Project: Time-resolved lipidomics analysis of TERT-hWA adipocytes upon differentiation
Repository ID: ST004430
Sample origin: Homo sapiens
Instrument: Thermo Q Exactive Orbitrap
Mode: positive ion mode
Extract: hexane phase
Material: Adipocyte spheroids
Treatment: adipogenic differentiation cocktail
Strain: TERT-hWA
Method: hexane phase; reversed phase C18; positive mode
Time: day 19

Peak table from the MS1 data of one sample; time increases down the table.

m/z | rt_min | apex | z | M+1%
323.1880 | 1.35 | 3.8e4 | - | -
364.3058 | 1.35 | 3.2e4 | - | -
316.7768 | 1.35 | 3.1e4 | - | -
348.1403 | 1.35 | 2.1e4 | - | -
275.1242 | 1.35 | 1.8e4 | - | -
310.2380 | 1.35 | 1.4e4 | - | -
356.2435 | 1.39 | 2.8e5 | 1 | 19
334.2228 | 1.39 | 1.1e5 | - | -
338.7966 | 1.39 | 5.9e4 | - | -
362.2540 | 1.39 | 5.1e4 | - | -
290.7937 | 1.39 | 4.1e4 | - | -
318.1661 | 1.39 | 2.9e4 | - | -
458.7086 | 1.39 | 2.1e4 | - | -
514.6703 | 1.39 | 1.8e4 | - | -
370.2018 | 1.44 | 1.7e5 | - | -
325.1437 | 1.44 | 1.6e5 | - | -
368.1861 | 1.44 | 6.2e4 | - | -
302.1542 | 1.44 | 3.7e4 | - | -
284.8496 | 1.44 | 3.3e4 | - | -
342.1701 | 1.44 | 2.5e4 | - | -
430.6975 | 1.44 | 1.9e4 | - | -
275.8584 | 1.44 | 1.8e4 | - | -
347.8112 | 1.44 | 1.5e4 | - | -
277.2163 | 1.44 | 1.4e4 | - | -
392.2651 | 1.44 | 1.3e4 | - | -
378.3007 | 1.48 | 1.4e5 | - | -
350.2693 | 1.48 | 1.3e5 | - | -
308.2223 | 1.48 | 1.3e5 | - | -
364.2850 | 1.48 | 9.0e4 | - | -
266.2118 | 1.48 | 6.7e4 | - | -
282.8350 | 1.48 | 6.3e4 | - | -
386.2908 | 1.48 | 6.3e4 | - | -
388.2124 | 1.48 | 5.3e4 | - | -
273.8614 | 1.48 | 5.1e4 | - | -
292.1503 | 1.48 | 3.0e4 | - | -
350.7497 | 1.48 | 2.7e4 | - | -
352.2485 | 1.48 | 2.4e4 | - | -
285.2061 | 1.48 | 2.4e4 | - | -
270.8616 | 1.48 | 2.2e4 | - | -
432.7252 | 1.48 | 2.0e4 | - | -
